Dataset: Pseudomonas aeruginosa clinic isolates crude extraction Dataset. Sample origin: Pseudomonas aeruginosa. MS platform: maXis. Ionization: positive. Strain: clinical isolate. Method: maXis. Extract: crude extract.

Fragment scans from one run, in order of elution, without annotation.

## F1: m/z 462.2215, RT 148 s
140.1850 777;
169.0497 880;
237.1141 2056;
245.0697 1013;
247.0967 757;
266.1032 1002;
288.1584 910;
306.9083 746;
314.8446 1043;
315.3283 706;
316.1514 828;
321.2028 1013;
332.8583 880;
334.1624 3230;
335.1668 1350;
339.2086 1544;
368.8020 767;
404.1973 706;
417.1986 6699;
418.2056 1115;
445.1942 2588;
462.2194 10000

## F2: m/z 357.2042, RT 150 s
130.0451 3420;
130.0824 4285;
147.0721 10000;
169.8229 1493;
181.0913 2273;
183.1134 1515;
194.9121 1624;
198.1159 1428;
211.0475 1472;
227.0932 5933;
233.8898 1385;
241.2227 1428;
244.1236 8721;
245.1246 2360;
246.1199 2035;
257.0725 1407;
267.0441 1342;
275.0834 1840;
275.8824 1342;
290.8884 2208;
299.8985 2815;
301.9733 1840

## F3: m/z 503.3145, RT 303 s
60.0378 321;
120.0785 596;
121.8307 309;
142.9967 296;
162.0471 400;
233.1937 284;
242.1466 555;
244.1633 10000;
245.1641 1105;
246.1416 2373;
247.1433 613;
254.1989 459;
256.1623 438;
258.1432 763;
258.1771 1964;
259.1791 400;
260.1576 9355;
261.1574 1614;
262.1573 321;
393.6815 304;
406.7366 325;
433.1917 309

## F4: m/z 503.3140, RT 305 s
160.0681 337;
164.0740 241;
190.8074 233;
242.1475 255;
244.1629 10000;
245.1664 1836;
246.1424 317;
258.1425 249;
258.1747 1187;
259.1787 309;
260.1582 6196;
261.1623 1267;
365.3266 233;
396.6906 238

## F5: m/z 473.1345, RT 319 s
118.0103 607;
170.0537 563;
205.0170 693;
225.2857 572;
230.1464 1083;
244.1616 1846;
266.9718 901;
282.1050 563;
284.9925 572;
344.8047 580;
362.1287 737;
380.1294 710;
385.8006 580;
408.8413 1040;
409.1652 4585;
411.1663 1144;
417.0723 2106;
420.8081 537;
424.8531 563;
429.2717 546;
468.4533 555;
473.1338 10000

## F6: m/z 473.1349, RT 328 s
131.1235 508;
197.0646 581;
205.9982 515;
245.1682 499;
266.1510 556;
272.8809 524;
282.1484 499;
325.8483 515;
343.8635 499;
350.8513 499;
368.3476 556;
372.7891 508;
383.0785 589;
386.3009 565;
391.3289 515;
403.7136 556;
408.1499 548;
409.1658 8169;
410.1667 1465;
411.1695 867;
431.1903 499;
473.1367 10000

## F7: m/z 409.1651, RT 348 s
144.9873 1295;
187.0701 1124;
241.0930 1176;
251.8973 1176;
256.8780 1244;
292.8922 1261;
316.8443 1448;
321.2034 4531;
322.2041 1278;
322.3041 2317;
332.3794 1176;
334.8484 2454;
338.8625 1687;
339.2134 3782;
340.2176 1704;
349.2548 1124;
350.8709 3374;
352.8625 1840;
357.2222 2385;
360.2613 1193;
370.8772 1754;
409.1612 10000

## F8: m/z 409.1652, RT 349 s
183.0896 1125;
232.9326 1072;
236.8589 1125;
264.9808 1089;
272.1913 2250;
274.8815 1476;
284.8511 1125;
298.0389 1143;
303.0354 1511;
314.8481 2830;
316.8408 1143;
321.2007 5503;
334.8504 2478;
335.2067 1582;
339.2137 6187;
340.2172 2407;
351.3581 1335;
352.8596 1459;
360.2386 1089;
361.8373 1213;
368.0804 1143;
409.1627 10000

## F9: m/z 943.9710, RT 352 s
197.1623 1472;
270.1771 1555;
272.1965 3833;
284.1882 2250;
288.1858 4307;
292.1494 1750;
337.2089 1722;
409.0930 1639;
409.1644 2861;
410.1729 1805;
560.1740 2527;
611.3804 1583;
643.0649 1555;
644.7658 1862;
676.3047 1555;
702.8953 1555;
772.6122 1444;
799.3667 1583;
815.0712 1528;
846.6606 1722;
851.9414 2000;
943.9669 10000

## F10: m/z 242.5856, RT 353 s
52.9722 2520;
124.0803 2830;
131.9996 2751;
136.9284 4187;
147.1121 3992;
154.9360 5425;
156.9978 2559;
159.0636 8604;
164.9209 2637;
172.0701 5039;
177.1582 2637;
180.1170 2637;
181.0556 2869;
186.0811 2673;
190.8899 2673;
195.9187 2520;
203.9280 2751;
205.0429 2637;
212.9154 3062;
215.9065 2598;
232.9417 4651;
236.9714 10000

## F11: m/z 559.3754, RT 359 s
270.1791 1888;
271.1803 505;
272.1938 10000;
273.1967 2354;
274.2031 428;
284.1939 544;
285.1972 1344;
286.2032 457;
288.1879 7119;
289.1921 1541

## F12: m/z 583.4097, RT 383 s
89.0017 211;
104.0482 211;
230.0334 205;
267.7206 215;
269.0044 285;
283.0646 239;
284.1924 3850;
285.2012 858;
286.2085 7227;
287.2113 1287;
288.2113 285;
296.1927 1667;
297.1969 291;
297.2811 267;
298.2092 10000;
299.2111 2339;
300.2098 420;
302.2049 803;
303.2087 312;
342.1564 224;
368.8669 211;
447.7097 215
